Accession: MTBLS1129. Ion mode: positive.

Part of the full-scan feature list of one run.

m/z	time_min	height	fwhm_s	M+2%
188.068	3.22	2.8e3	5	-
639.792	3.22	2.7e3	2	-
720.639	3.22	2.1e3	2	-
316.049	3.22	2.1e3	4	-
737.880	3.22	2.1e3	2	-
560.972	3.23	4.3e3	3	-
654.386	3.23	2.8e3	3	-
219.896	3.23	2.3e3	4	-
241.999	3.23	2.3e3	5	-
272.933	3.24	9.8e3	8	-
689.900	3.24	8.1e3	2	-
760.580	3.24	2.5e3	8	-
791.419	3.24	2.1e3	3	-
645.593	3.25	2.9e3	2	-
450.040	3.25	1.1e4	3	-
671.843	3.25	4.2e3	3	-
367.042	3.25	3.6e3	2	-
610.599	3.25	2.2e3	2	-
215.050	3.26	1.2e4	3	-
472.023	3.26	6.1e3	3	-
411.003	3.26	4.2e3	3	-
440.533	3.26	3.6e3	3	-
167.549	3.26	3.2e3	49	-
645.340	3.26	3.0e3	2	-
644.829	3.26	2.9e3	2	-
655.328	3.26	2.2e3	2	-
259.203	3.26	1.0e4	2	-
563.808	3.26	6.9e3	2	-
660.296	3.26	6.7e3	2	-
652.316	3.26	6.2e3	3	-
422.558	3.26	3.2e3	3	-
663.300	3.26	3.0e3	2	-
718.028	3.27	1.1e4	3	-
760.140	3.27	6.4e3	3	-
760.391	3.27	5.8e3	3	-
548.511	3.27	3.2e3	2	-
145.002	3.27	2.4e3	11	-
759.886	3.27	3.8e3	2	-
730.681	3.27	3.6e3	2	-
683.014	3.27	3.2e3	3	-
548.261	3.27	3.2e3	3	-
218.974	3.27	2.9e3	22	-
567.296	3.28	3.2e3	2	-
725.355	3.28	2.7e3	2	-
149.045	3.28	2.5e3	2	-
236.073	3.28	2.4e3	8	-
258.130	3.28	2.2e3	5	-
203.064	3.29	8.4e3	4	-
271.913	3.29	2.5e3	4	-
245.914	3.29	2.3e3	7	-
258.133	3.29	2.2e3	10	-
553.780	3.29	2.1e3	3	-
282.907	3.30	4.1e3	43	-
315.076	3.30	3.6e3	3	-
741.707	3.31	7.1e3	3	-
566.270	3.31	2.5e3	3	-
236.070	3.31	2.2e3	3	-
285.131	3.32	1.3e4	3	-
666.856	3.32	5.8e3	2	-
369.145	3.32	3.9e3	3	-
736.381	3.32	3.0e3	3	-
714.731	3.33	1.3e4	5	-
779.705	3.33	1.3e4	3	-
906.012	3.33	8.1e3	3	-
714.896	3.33	7.8e3	5	-
952.519	3.33	7.4e3	5	-
939.627	3.33	7.1e3	1	-
712.227	3.33	6.5e3	2	-
779.884	3.33	5.9e3	3	-
743.392	3.33	4.8e3	2	-
664.609	3.33	4.7e3	2	-
830.590	3.33	1.1e4	3	-
779.797	3.33	1.0e4	4	-
857.370	3.33	1.0e4	2	-
857.573	3.33	9.8e3	4	-
906.191	3.33	6.0e3	2	-
996.508	3.33	5.0e3	5	-
952.857	3.33	4.9e3	5	-
996.405	3.33	4.8e3	3	-
664.745	3.33	4.8e3	3	-
996.610	3.33	4.5e3	4	-
247.083	3.33	4.1e3	3	-
996.713	3.33	3.8e3	3	-
830.926	3.33	3.4e3	4	-
939.516	3.33	3.3e3	2	-
713.948	3.33	2.9e3	5	-
906.459	3.33	2.6e3	3	-
944.069	3.33	2.4e3	4	-
830.511	3.34	1.0e4	3	-
846.370	3.34	9.7e3	4	-
712.152	3.34	9.4e3	3	-
952.632	3.34	7.2e3	5	-
659.828	3.34	5.3e3	4	-
767.086	3.34	4.8e3	2	-
659.981	3.34	3.3e3	4	-
848.167	3.34	2.3e3	4	-
627.310	3.34	2.2e3	2	-
650.980	3.34	1.4e4	3	-
846.270	3.34	1.3e4	3	-
769.610	3.34	9.4e3	3	-
651.288	3.34	5.9e3	3	-
952.409	3.34	5.2e3	4	-
712.296	3.34	4.3e3	3	-
689.013	3.34	2.2e3	2	-
651.441	3.34	2.1e3	2	-
939.853	3.35	1.2e4	4	-
846.467	3.35	6.8e3	5	-
849.865	3.35	3.4e3	3	-
940.514	3.35	3.1e3	4	-
944.290	3.35	2.1e3	4	-
705.479	3.35	9.9e3	2	-
857.771	3.35	4.3e3	2	-
952.968	3.35	3.6e3	5	-
857.874	3.35	3.0e3	5	-
236.999	3.35	2.9e3	4	-
714.060	3.35	2.3e3	3	-
849.966	3.36	2.6e3	3	-
240.968	3.36	2.2e3	5	-
940.067	3.36	1.4e4	6	-
940.295	3.36	7.9e3	4	-
940.408	3.36	4.3e3	7	-
370.505	3.36	3.3e3	2	-
555.258	3.36	3.0e3	2	-
678.851	3.36	2.8e3	2	-
737.883	3.36	2.2e3	1	-
846.571	3.37	3.6e3	1	-
641.249	3.37	2.9e3	2	-
639.027	3.37	1.1e4	3	-
940.181	3.37	1.1e4	6	-
942.397	3.37	6.7e3	3	-
781.610	3.37	3.8e3	3	-
594.545	3.37	2.6e3	2	-
594.293	3.37	2.2e3	2	-
257.135	3.38	3.2e3	4	-
694.419	3.38	2.7e3	2	-
341.129	3.38	3.0e3	3	-
999.001	3.39	5.1e3	5	-
341.135	3.39	3.3e3	3	-
998.814	3.39	9.2e3	4	-
887.835	3.39	5.4e3	4	-
887.721	3.39	4.5e3	3	-
604.281	3.39	2.1e3	2	-
830.354	3.40	7.0e3	4	-
754.962	3.40	4.2e3	3	-
755.146	3.40	3.5e3	4	-
922.619	3.40	3.4e3	4	-
922.394	3.40	2.9e3	4	-
245.917	3.40	2.5e3	4	-
271.920	3.40	2.3e3	3	-
249.915	3.40	2.3e3	3	-
922.507	3.41	4.0e3	4	-
584.352	3.41	6.4e3	2	-
991.437	3.41	4.0e3	4	-
932.945	3.41	3.7e3	5	-
219.896	3.41	2.6e3	8	-
933.235	3.42	2.5e3	3	-
203.064	3.43	9.2e3	3	-
817.417	3.43	2.8e3	3	-
654.140	3.43	2.5e3	2	-
759.033	3.43	2.3e3	4	-
922.844	3.43	2.2e3	4	-
654.344	3.43	2.2e3	2	-
991.565	3.43	2.6e3	3	-
260.925	3.43	2.1e3	14	-
805.389	3.44	3.5e3	3	-
805.189	3.44	3.3e3	2	-
805.583	3.44	3.0e3	2	-
220.023	3.44	2.6e3	26	-
241.999	3.44	2.4e3	5	-
249.918	3.44	2.4e3	3	-
637.865	3.45	5.5e3	2	-
257.975	3.45	6.9e3	10	-
271.916	3.45	2.4e3	3	-
118.065	3.46	6.2e3	14	-
256.954	3.47	3.2e3	32	-
573.278	3.47	2.4e3	2	-
255.010	3.47	2.1e3	10	-
257.979	3.48	6.5e3	3	-
304.247	3.48	1.1e4	3	-
229.142	3.48	5.0e3	3	-
126.989	3.49	4.1e3	38	-
239.969	3.49	9.7e3	3	-
249.921	3.49	2.5e3	2	-
331.209	3.50	8.2e3	4	-
118.123	3.51	6.3e3	7	-
98.985	3.51	5.1e3	3	-
183.078	3.51	3.4e3	3	-
205.058	3.51	2.4e3	3	-
280.100	3.52	9.2e3	1	-
100.112	3.52	3.3e3	3	-
275.985	3.52	2.9e3	33	-
361.868	3.52	2.4e3	3	-
239.966	3.52	1.1e4	36	-
185.022	3.52	7.4e3	31	-
61.008	3.52	3.9e3	81	-
688.378	3.53	2.7e3	3	-
241.999	3.53	2.4e3	4	-
278.027	3.53	2.3e3	48	-
551.482	3.53	3.4e3	2	-
661.176	3.53	2.2e3	3	-
282.907	3.54	4.0e3	8	-
661.374	3.54	4.0e3	2	-
551.317	3.54	3.7e3	3	-
661.574	3.54	3.4e3	3	-
177.953	3.54	3.3e3	55	-
193.129	3.54	2.3e3	2	-
661.773	3.54	2.2e3	2	-
690.216	3.54	2.1e3	2	-
811.407	3.54	3.4e3	2	-
611.345	3.54	2.8e3	2	-
611.548	3.54	2.5e3	3	-
509.792	3.54	2.5e3	3	-
551.147	3.55	2.5e3	3	-
712.379	3.55	2.1e3	2	-
236.999	3.55	3.2e3	18	-
611.352	3.55	2.7e3	2	-
203.033	3.55	2.5e3	25	-
56.966	3.55	2.2e3	116	-
199.188	3.56	4.3e3	180	-
256.951	3.56	2.8e3	2	-
648.772	3.56	2.8e3	2	-
690.132	3.56	2.4e3	2	-
689.879	3.57	3.2e3	4	-
779.404	3.57	3.5e3	2	-
289.926	3.57	2.2e3	7	-
209.201	3.58	2.8e3	3	-
274.198	3.58	2.5e3	2	-
125.037	3.58	2.1e3	28	-
733.624	3.58	2.1e3	2	-
257.979	3.59	6.6e3	2	-
732.960	3.59	2.7e3	2	-
720.306	3.59	2.5e3	2	-
695.885	3.60	2.5e3	2	-
726.555	3.60	2.2e3	6	-
156.041	3.60	5.5e3	130	-
970.424	3.60	2.4e3	2	-
236.168	3.61	5.5e3	5	-
274.965	3.61	3.5e3	34	-
249.918	3.61	2.8e3	5	-
154.004	3.61	2.5e3	33	-
241.995	3.61	2.4e3	2	-
217.104	3.61	7.5e3	3	-
584.565	3.61	3.4e3	3	-
584.316	3.61	3.0e3	3	-
278.030	3.61	2.1e3	4	-
295.050	3.62	4.9e3	3	-
779.081	3.62	2.5e3	3	-
199.131	3.62	5.4e3	2	-
430.330	3.62	3.5e3	3	-
725.554	3.62	2.7e3	8	-
147.035	3.63	2.5e3	37	-
646.323	3.63	1.1e4	3	-
861.428	3.63	5.5e3	3	-
656.061	3.63	2.8e3	3	-
725.547	3.63	2.8e3	2	-
804.471	3.63	2.6e3	2	-
874.411	3.63	2.2e3	3	-
302.926	3.63	2.1e3	30	-
655.811	3.63	2.1e3	2	-
703.574	3.64	8.4e3	22	-
245.914	3.64	2.6e3	11	-
784.579	3.64	2.4e3	2	-
804.683	3.64	2.1e3	2	-
736.401	3.64	1.3e4	2	-
736.149	3.64	8.1e3	3	-
312.154	3.64	3.7e3	3	-
981.853	3.64	3.1e3	2	-
804.272	3.64	2.5e3	2	-
745.883	3.64	2.4e3	2	-
782.794	3.64	2.3e3	2	-
981.196	3.64	2.2e3	2	-
165.046	3.65	4.4e3	199	-
234.203	3.65	3.5e3	3	-
759.565	3.65	3.3e3	2	-
371.265	3.65	5.2e3	23	-
218.151	3.66	5.0e3	19	-
278.027	3.66	2.1e3	6	-
704.577	3.66	3.4e3	23	-
241.995	3.66	2.4e3	2	-
271.916	3.66	2.3e3	3	-
798.934	3.67	4.8e3	3	-
725.562	3.67	2.8e3	2	-
260.925	3.67	2.3e3	24	-
958.523	3.67	4.2e3	3	-
958.718	3.67	4.1e3	3	-
798.769	3.67	2.4e3	2	-
799.103	3.68	6.4e3	3	-
959.329	3.68	2.1e3	5	-
958.919	3.68	4.4e3	3	-
737.399	3.68	4.3e3	3	-
884.676	3.68	3.9e3	2	-
884.874	3.68	3.4e3	3	-
959.118	3.68	3.3e3	3	-
884.477	3.68	3.1e3	3	-
737.236	3.68	2.8e3	2	-
885.086	3.68	2.2e3	2	-
258.133	3.69	2.3e3	9	-
257.975	3.71	7.0e3	20	-
256.954	3.71	3.4e3	10	-
593.331	3.72	2.3e3	3	-
857.459	3.72	5.6e3	2	-
249.915	3.72	2.5e3	6	-
966.089	3.74	4.0e3	2	-
644.391	3.74	3.5e3	3	-
673.702	3.74	3.1e3	3	-
591.320	3.74	2.5e3	3	-
657.041	3.74	2.4e3	3	-
233.080	3.74	3.8e3	2	-
282.198	3.74	2.3e3	2	-
337.226	3.75	4.2e3	3	-
771.372	3.75	5.0e3	2	-
264.121	3.76	5.9e3	3	-
272.933	3.77	1.0e4	27	-
256.954	3.77	3.2e3	3	-
705.594	3.77	2.1e3	6	-
219.896	3.78	3.3e3	23	-
862.085	3.78	2.4e3	3	-
249.915	3.78	2.5e3	2	-
278.027	3.78	2.2e3	5	-
125.037	3.78	2.1e3	12	-
385.145	3.79	1.2e4	3	-
73.532	3.79	3.0e3	56	-
808.590	3.79	2.4e3	2	-
401.114	3.79	2.3e3	2	-
763.432	3.79	2.3e3	2	-
398.762	3.80	4.2e3	23	-
115.961	3.80	2.1e3	27	-
733.557	3.80	2.1e3	8	-
399.769	3.82	5.3e3	28	-
282.907	3.82	4.4e3	10	-
204.175	3.82	3.6e3	3	-
215.092	3.83	4.4e3	39	-
657.825	3.83	2.6e3	2	-
315.177	3.83	3.7e3	4	-
872.222	3.83	3.4e3	3	-
400.271	3.83	2.5e3	26	-
676.798	3.84	3.3e3	3	-
478.327	3.84	3.1e3	15	-
886.806	3.84	2.2e3	2	-
176.971	3.84	2.1e3	84	-
389.251	3.85	2.3e3	3	-
704.583	3.85	2.1e3	2	-
361.200	3.85	2.5e3	2	-
282.907	3.86	4.0e3	13	-
734.570	3.86	2.9e3	14	-
778.814	3.86	2.8e3	3	-
249.915	3.86	2.5e3	8	-
648.684	3.86	5.4e3	3	-
353.232	3.86	3.4e3	3	-
648.512	3.86	2.5e3	3	-
754.523	3.86	2.5e3	4	-
648.849	3.87	5.9e3	3	-
778.416	3.87	5.1e3	3	-
778.219	3.87	4.3e3	3	-
778.614	3.87	4.2e3	4	-
649.181	3.87	3.4e3	3	-
788.618	3.87	2.7e3	7	-
972.776	3.87	2.7e3	3	-
393.225	3.88	4.7e3	3	-
972.518	3.88	2.1e3	4	-
732.552	3.88	4.5e3	25	-
724.524	3.88	2.3e3	8	-
809.580	3.89	2.3e3	6	-
819.232	3.90	2.6e3	2	-
838.380	3.91	2.9e3	3	-
787.604	3.92	4.2e3	9	-
733.554	3.92	3.3e3	6	-
950.237	3.92	3.1e3	4	-
806.569	3.93	3.6e3	8	-
809.592	3.93	2.4e3	4	-
785.586	3.94	5.7e3	6	-
891.095	3.94	3.0e3	3	-
780.548	3.94	8.8e3	7	-
942.368	3.94	5.2e3	4	-
788.612	3.94	2.7e3	2	-
798.540	3.94	2.4e3	5	-
810.606	3.95	4.2e3	3	-
768.541	3.95	2.4e3	6	-
786.599	3.95	1.2e4	21	-
831.563	3.95	4.9e3	5	-
808.581	3.96	5.7e3	18	-
942.505	3.96	4.1e3	5	-
288.218	3.96	4.1e3	2	-
703.573	3.96	3.2e3	8	-
838.558	3.96	3.1e3	3	-
137.986	3.96	2.1e3	101	-
757.305	3.96	5.3e3	3	-
797.217	3.96	4.8e3	2	-
962.513	3.96	2.2e3	3	-
743.975	3.96	2.2e3	3	-
811.608	3.96	2.2e3	4	-
784.584	3.97	7.8e3	16	-
832.588	3.97	2.7e3	5	-
721.201	3.97	4.5e3	3	-
946.377	3.97	3.8e3	2	-
783.569	3.98	6.6e3	14	-
744.084	3.98	2.6e3	4	-
872.739	3.98	2.2e3	3	-
412.778	3.98	2.6e3	35	-
744.136	3.98	2.2e3	4	-
